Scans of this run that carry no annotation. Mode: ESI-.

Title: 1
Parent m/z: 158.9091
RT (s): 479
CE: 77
158.9092 / 369, 116.9287 / 67, 114.9207 / 29, 97.0660 / 39, 95.0417 / 28
61.9885 / 999, 59.0143 / 33, 45.9936 / 40

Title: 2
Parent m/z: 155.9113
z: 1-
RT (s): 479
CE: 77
155.9114 / 503, 61.9885 / 999, 45.9935 / 32

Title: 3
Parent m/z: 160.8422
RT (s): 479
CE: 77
160.8424 / 999, 97.9822 / 13, 61.9883 / 73

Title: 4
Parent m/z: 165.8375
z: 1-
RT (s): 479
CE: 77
165.8376 / 999, 120.2443 / 20, 66.7536 / 18

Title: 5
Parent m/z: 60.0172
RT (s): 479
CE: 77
60.0173 / 999

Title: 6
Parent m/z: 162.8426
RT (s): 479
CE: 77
162.8400 / 999, 149.9162 / 11, 77.9535 / 10, 68.7175 / 11

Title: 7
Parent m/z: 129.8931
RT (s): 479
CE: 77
129.8932 / 999, 116.2207 / 44, 83.8133 / 40, 76.8604 / 46, 74.5406 / 40
61.5055 / 37, 56.3535 / 42, 44.0371 / 40

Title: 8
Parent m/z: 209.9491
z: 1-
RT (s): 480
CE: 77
209.9492 / 241, 61.9884 / 999

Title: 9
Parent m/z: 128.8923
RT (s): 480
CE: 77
128.8923 / 999, 114.8793 / 8, 85.0304 / 8, 84.0581 / 8, 69.9769 / 7

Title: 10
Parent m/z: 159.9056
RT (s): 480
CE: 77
159.9056 / 486, 63.9926 / 30, 61.9884 / 999, 59.0595 / 12, 45.9934 / 27

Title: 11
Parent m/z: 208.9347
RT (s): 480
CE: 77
154.0705 / 114, 114.5567 / 130, 93.7908 / 95, 74.8482 / 122, 61.9884 / 999
58.1927 / 107, 49.8442 / 117

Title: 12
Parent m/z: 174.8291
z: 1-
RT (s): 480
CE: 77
174.8280 / 999, 68.6049 / 29, 65.8872 / 33, 58.9856 / 32, 40.6762 / 34

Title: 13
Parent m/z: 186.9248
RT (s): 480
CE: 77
186.9248 / 199, 158.8679 / 27, 125.0977 / 105, 63.9927 / 85, 61.9884 / 999
59.0141 / 33, 58.9062 / 25, 45.9935 / 27, 44.9986 / 27

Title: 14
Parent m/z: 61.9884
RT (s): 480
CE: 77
61.9885 / 999, 45.9935 / 66

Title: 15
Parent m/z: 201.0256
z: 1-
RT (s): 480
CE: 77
201.0259 / 51, 157.0360 / 68, 139.1125 / 11, 59.0139 / 999

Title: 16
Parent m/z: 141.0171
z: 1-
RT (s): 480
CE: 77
59.0139 / 999

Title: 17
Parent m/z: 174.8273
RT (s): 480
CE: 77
174.8279 / 999, 151.8122 / 33, 59.0139 / 57

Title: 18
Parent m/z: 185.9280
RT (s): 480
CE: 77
185.9279 / 221, 169.0600 / 39, 125.0707 / 53, 79.1127 / 31, 61.9884 / 999

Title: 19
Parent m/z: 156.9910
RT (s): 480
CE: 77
97.0331 / 15, 61.9885 / 527, 59.0139 / 999

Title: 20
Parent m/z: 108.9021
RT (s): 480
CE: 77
108.9021 / 999, 56.1256 / 141, 43.3621 / 122, 41.3140 / 139

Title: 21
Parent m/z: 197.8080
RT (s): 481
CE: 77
197.8082 / 601, 162.8393 / 999, 162.8139 / 19, 160.8424 / 388, 122.9444 / 14
61.9885 / 33

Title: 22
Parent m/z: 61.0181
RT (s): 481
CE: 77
61.0181 / 999

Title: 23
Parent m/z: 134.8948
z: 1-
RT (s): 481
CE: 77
134.8948 / 999, 99.9257 / 145, 92.0255 / 36

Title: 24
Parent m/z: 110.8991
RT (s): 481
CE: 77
110.8990 / 453, 102.4559 / 114, 72.7146 / 91, 72.2792 / 101, 69.2385 / 106
42.4275 / 91, 41.9986 / 999

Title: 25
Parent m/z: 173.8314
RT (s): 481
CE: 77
173.8314 / 999, 131.7365 / 422, 115.0914 / 505, 76.2255 / 431, 56.7131 / 410
45.5422 / 447

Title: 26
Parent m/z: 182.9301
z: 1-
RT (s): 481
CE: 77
182.9303 / 281, 61.9884 / 999, 45.9936 / 40

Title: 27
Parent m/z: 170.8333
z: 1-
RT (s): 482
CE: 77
170.8336 / 999, 148.2329 / 15, 147.3378 / 15, 89.0568 / 19

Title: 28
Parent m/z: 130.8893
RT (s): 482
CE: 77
130.8898 / 323, 87.0453 / 999, 85.0663 / 254, 47.9644 / 175

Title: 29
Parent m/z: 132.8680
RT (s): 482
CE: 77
132.8681 / 999, 85.6298 / 20, 59.0139 / 78

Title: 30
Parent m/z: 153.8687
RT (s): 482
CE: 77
131.9652 / 85, 82.0994 / 82, 77.9708 / 75, 47.9995 / 999

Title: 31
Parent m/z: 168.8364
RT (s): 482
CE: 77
161.1731 / 817, 110.4276 / 999, 83.3233 / 833, 79.5639 / 889, 44.4728 / 717
42.1693 / 945, 41.6065 / 840, 41.3516 / 814

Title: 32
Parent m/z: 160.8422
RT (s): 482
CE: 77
157.3381 / 832, 108.1894 / 911, 72.8958 / 999, 43.0849 / 925

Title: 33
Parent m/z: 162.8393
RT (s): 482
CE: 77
95.6583 / 492, 94.6040 / 476, 61.9887 / 999, 53.2133 / 441

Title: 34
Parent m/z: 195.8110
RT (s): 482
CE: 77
174.8584 / 999, 137.1348 / 850, 102.0002 / 908, 89.0002 / 916, 49.9566 / 859

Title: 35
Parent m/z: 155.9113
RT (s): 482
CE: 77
82.1780 / 796, 59.0140 / 939, 58.5675 / 811, 56.2073 / 808, 54.9923 / 857
52.0737 / 999

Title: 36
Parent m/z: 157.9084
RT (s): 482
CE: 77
60.0172 / 957, 59.0139 / 999

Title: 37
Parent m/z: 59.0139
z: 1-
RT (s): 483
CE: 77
59.0138 / 999

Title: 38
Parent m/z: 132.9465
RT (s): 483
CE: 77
65.0535 / 112, 59.0139 / 999

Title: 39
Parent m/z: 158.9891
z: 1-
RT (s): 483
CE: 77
88.7596 / 15, 80.6162 / 12, 78.5182 / 13, 61.0182 / 44, 59.0139 / 999
51.0726 / 13

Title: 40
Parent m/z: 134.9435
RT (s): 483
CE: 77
92.0258 / 901, 59.0140 / 999, 44.9170 / 433

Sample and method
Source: Escherichia coli
Mass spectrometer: Thermo Orbitrap Exploris 240
This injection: dose: 4x MIC; time: 0 h; material: bacterial cell pellet; strain: clinical isolate
Title: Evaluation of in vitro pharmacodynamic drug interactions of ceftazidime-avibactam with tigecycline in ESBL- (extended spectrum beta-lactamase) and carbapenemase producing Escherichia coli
